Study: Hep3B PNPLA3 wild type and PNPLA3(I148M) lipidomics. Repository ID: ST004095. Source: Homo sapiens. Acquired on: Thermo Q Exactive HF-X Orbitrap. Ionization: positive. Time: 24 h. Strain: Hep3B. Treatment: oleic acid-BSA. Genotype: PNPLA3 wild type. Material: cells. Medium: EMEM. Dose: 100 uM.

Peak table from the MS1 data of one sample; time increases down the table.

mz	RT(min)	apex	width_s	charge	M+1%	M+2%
261.1306	0.87	5.5e6	8	1	12	1
226.9512	0.87	2.5e6	4	-	-	-
305.1567	0.87	1.2e6	8	1	13	-
277.1045	0.87	8.6e5	5	-	-	-
258.1098	0.87	5.6e5	7	-	-	-
202.1800	0.87	5.5e5	10	1	14	-
362.9258	0.87	5.4e5	5	-	-	-
344.2274	0.87	5.2e5	12	1	14	-
294.9386	0.87	5.1e5	6	-	-	-
239.1486	0.89	1.9e6	13	1	11	-
414.3363	0.89	1.3e6	7	1	28	-
256.1752	0.89	1.1e6	13	1	13	-
231.1200	0.89	7.9e5	7	-	-	-
300.2014	0.89	6.3e5	13	-	-	-
245.0993	0.89	6.0e5	8	-	-	-
213.1095	0.90	1.0e6	6	-	-	-
347.2300	0.90	8.0e5	5	1	25	-
275.1462	0.90	7.0e5	7	1	13	-
201.1095	0.90	6.8e5	7	1	10	-
244.1330	0.90	5.1e5	8	-	-	-
241.1044	0.92	5.9e5	6	-	-	-
325.2482	0.92	5.9e5	7	-	-	-
285.1305	0.92	5.2e5	7	-	-	-
215.1252	0.94	5.8e6	7	1	10	-
209.2011	0.94	4.1e6	7	1	14	-
271.1512	0.94	8.4e5	7	1	13	-
212.1490	0.94	7.5e5	12	-	-	-
243.1200	0.94	5.3e5	7	-	-	-
273.1669	0.95	6.8e6	7	1	13	-
398.3412	0.95	5.4e6	8	1	30	4
257.1356	0.95	4.1e6	6	1	12	-
229.1408	0.95	3.8e6	7	1	10	-
233.0782	0.95	1.4e6	8	1	12	-
331.2085	0.95	1.4e6	6	1	12	-
240.1803	0.95	5.9e5	16	-	-	-
225.1384	0.97	3.6e6	9	1	15	-
299.1098	0.97	3.4e6	7	1	13	-
251.1851	0.97	1.8e6	9	1	14	-
254.1360	0.97	9.2e5	7	-	-	-
267.1564	0.97	8.9e5	7	1	14	-
284.1179	0.97	8.7e5	8	1	22	-
315.1774	0.97	6.8e5	7	-	-	-
269.1357	0.97	6.5e5	8	-	-	-
252.1803	0.97	5.5e5	9	-	-	-
207.1589	0.98	1.7e6	9	1	11	15
224.1854	0.98	1.2e6	9	1	11	31
322.1856	0.98	1.1e6	8	1	14	-
252.2166	0.98	8.1e5	9	1	12	-
277.1279	0.98	7.2e5	8	-	-	-
294.1544	0.98	5.4e5	9	-	-	-
235.1537	0.98	5.3e5	9	-	-	-
309.2266	0.98	5.3e5	8	-	-	-
280.2115	0.98	5.3e5	9	-	-	-
232.1905	1.00	5.5e5	8	-	-	-
261.1094	1.01	4.7e6	8	1	15	-
259.1227	1.01	1.2e6	8	1	17	-
346.2523	1.03	2.7e6	10	1	28	-
273.0906	1.03	6.6e5	8	1	25	-
239.1275	1.05	5.1e5	8	-	-	-
357.9556	1.08	4.2e6	7	1	10	53
228.1956	1.08	1.3e6	8	1	16	-
570.9294	1.08	5.9e5	6	1	27	79
323.1461	1.09	7.0e5	10	1	25	-
338.2531	1.11	2.9e6	8	1	16	-
453.1668	1.13	6.7e6	10	1	28	7
488.2638	1.13	5.7e6	9	1	28	5
474.2844	1.13	3.2e6	9	-	-	-
281.1379	1.13	3.0e6	10	-	-	-
488.2994	1.13	2.7e6	9	1	29	6
318.1906	1.13	2.4e6	9	1	17	-
514.3157	1.13	1.5e6	10	1	30	-
343.2086	1.13	1.2e6	9	-	-	-
544.3626	1.13	1.1e6	10	1	30	-
321.2269	1.13	9.9e5	8	1	26	-
473.2639	1.13	8.4e5	10	1	26	-
346.2220	1.13	7.7e5	9	-	-	-
340.2114	1.13	5.3e5	8	-	-	-
299.1825	1.14	2.4e6	8	1	15	-
294.2271	1.14	1.6e6	8	-	-	-
322.2582	1.14	1.2e6	8	1	21	-
446.2530	1.14	1.1e6	10	1	33	-
366.2845	1.14	9.1e5	9	1	24	-
277.2006	1.14	7.2e5	8	1	19	-
360.2677	1.15	7.3e5	12	1	31	-
225.1959	1.17	6.1e6	7	1	13	-
475.2885	1.17	1.0e6	9	1	17	-
282.1412	1.17	5.7e5	10	-	-	-
332.1488	1.18	2.0e6	8	1	18	-
376.2325	1.18	7.4e5	10	-	-	-
353.0781	1.18	6.2e5	9	1	27	-
360.1799	1.20	2.8e6	8	1	18	-
331.2487	1.20	1.3e6	9	1	21	-
315.1220	1.20	9.2e5	9	1	22	-
337.1041	1.22	7.2e6	9	1	21	3
285.2897	1.22	6.9e5	7	1	25	-
343.2950	1.23	2.7e6	8	1	21	-
314.3244	1.23	1.4e6	10	-	-	-
288.2893	1.25	2.5e6	12	1	20	-
240.2319	1.25	1.4e6	9	1	16	-
313.3209	1.28	7.1e6	10	-	-	-
244.2058	1.28	6.5e6	4	1	17	-
301.2847	1.28	1.8e6	6	1	19	-
272.2581	1.30	6.8e5	12	1	19	-
214.2528	1.30	5.0e5	7	-	-	-
502.3371	1.33	2.4e6	14	-	-	-
250.1588	1.38	1.6e6	5	1	19	-
304.2995	1.39	7.3e6	11	1	23	2
306.2635	1.39	5.3e6	7	1	17	2
230.2477	1.39	3.1e6	6	1	14	-
289.2370	1.39	6.1e5	7	1	20	-
389.2148	1.42	1.0e6	10	-	-	-
254.2476	1.44	6.2e5	10	1	23	-
474.3058	1.48	6.6e6	14	1	26	5
479.2611	1.48	6.0e6	14	1	26	5
457.2791	1.48	1.2e6	14	1	25	7
495.2350	1.48	8.9e5	14	1	32	-
503.3404	1.48	7.0e5	14	-	-	-
501.3166	1.48	6.0e5	14	1	26	-
365.1356	1.49	7.4e6	11	1	24	3
388.2113	1.49	4.4e6	11	-	-	-
288.2530	1.49	2.8e6	11	1	18	2
360.1801	1.49	2.6e6	10	1	23	4
343.1536	1.49	1.8e6	11	1	24	2
381.1094	1.49	6.9e5	11	-	-	-
387.1909	1.49	6.4e5	11	1	23	-
312.2294	1.51	8.2e5	9	-	-	-
264.1744	1.53	2.9e6	6	1	23	-
298.2737	1.54	1.9e6	9	1	20	-
280.2632	1.54	1.7e6	7	1	20	-
267.1717	1.57	3.9e6	10	1	13	2
298.3465	1.59	6.7e5	13	1	23	-
371.3264	1.62	8.6e5	8	1	24	-
324.2166	1.65	2.8e6	11	1	20	-
317.1147	1.65	1.1e6	10	1	18	7
579.2923	1.65	7.6e5	10	1	40	9
378.3210	1.65	6.8e5	10	1	19	-
323.1962	1.65	5.4e5	11	1	19	-
279.1588	1.67	6.9e6	10	1	16	2
301.1407	1.67	4.6e6	10	1	18	2
342.1673	1.67	1.2e6	10	1	24	-
316.3207	1.67	6.0e5	12	1	25	-
268.2632	1.68	8.0e5	11	1	16	-
286.2737	1.68	6.0e5	9	1	19	-
329.3159	1.72	6.1e5	8	1	20	-
468.3082	1.73	1.7e6	10	1	25	4
568.3394	1.78	8.1e5	9	1	35	7
468.3890	1.80	1.0e6	31	1	25	4
548.3455	1.80	5.3e5	7	1	28	-
512.4154	1.81	1.4e6	50	1	29	5
526.2925	1.81	8.2e5	6	1	31	6
556.4414	1.83	1.5e6	45	-	-	-
544.3394	1.89	1.7e6	13	1	36	7
494.3238	1.90	5.9e6	11	1	27	5
332.3308	1.90	2.2e6	12	1	23	2
502.2924	1.92	1.7e6	7	1	27	5
520.3394	1.92	1.1e6	17	1	29	6
258.2790	1.92	6.3e5	8	1	19	-
482.3239	2.09	1.8e6	10	1	25	6
316.2843	2.09	9.1e5	13	1	20	-
702.4418	2.13	1.7e6	11	1	44	10
326.3778	2.13	1.7e6	14	1	25	-
707.3971	2.13	8.2e5	12	1	41	10
330.3363	2.17	1.1e6	11	1	24	-
790.5880	2.19	6.0e5	70	1	46	13
746.5616	2.20	8.7e5	100	1	45	10
339.2891	2.22	1.9e6	8	1	24	-
511.3029	2.22	6.8e5	8	1	26	-
703.5390	2.22	5.1e5	54	1	26	-
302.3051	2.25	2.0e6	9	1	18	-
508.3396	2.25	5.3e5	11	1	33	-
546.3550	2.33	6.1e5	16	1	35	9
527.4344	2.38	7.0e5	72	-	-	-
688.5199	2.45	1.1e6	45	1	41	9
482.4047	2.47	1.7e6	77	1	28	-
394.3524	2.47	6.6e5	27	-	-	-
644.4938	2.48	1.6e6	17	1	32	9
438.3785	2.48	1.0e6	40	1	28	-
350.3260	2.48	8.3e5	20	1	22	9
400.3417	2.50	3.5e6	7	1	25	3
600.4676	2.51	2.3e6	16	1	30	8
556.4414	2.56	2.7e6	15	1	33	7
518.3213	2.57	4.2e6	10	1	28	-
493.1237	2.57	5.5e5	6	-	-	-
499.5865	2.57	5.3e5	6	-	-	-
512.4153	2.59	3.0e6	15	1	31	5
286.3100	2.59	6.1e5	10	1	24	-
454.2922	2.62	6.2e6	6	1	24	5
468.3890	2.63	2.9e6	14	1	26	6
540.4465	2.63	1.6e6	83	-	-	-
229.6741	2.65	1.1e6	220	-	-	-
424.3627	2.66	2.1e6	14	1	26	58
672.5248	2.68	1.0e6	92	1	37	-
469.3129	2.70	3.4e6	8	1	28	4
492.3889	2.70	1.3e6	7	1	32	-
628.4989	2.70	1.2e6	96	1	46	-
716.5510	2.70	8.2e5	51	1	42	-
585.4759	2.70	6.2e5	54	-	-	-
525.8573	2.70	5.9e5	10	-	-	-
681.3423	2.70	5.7e5	19	-	-	-
551.3805	2.71	7.3e6	7	1	27	6
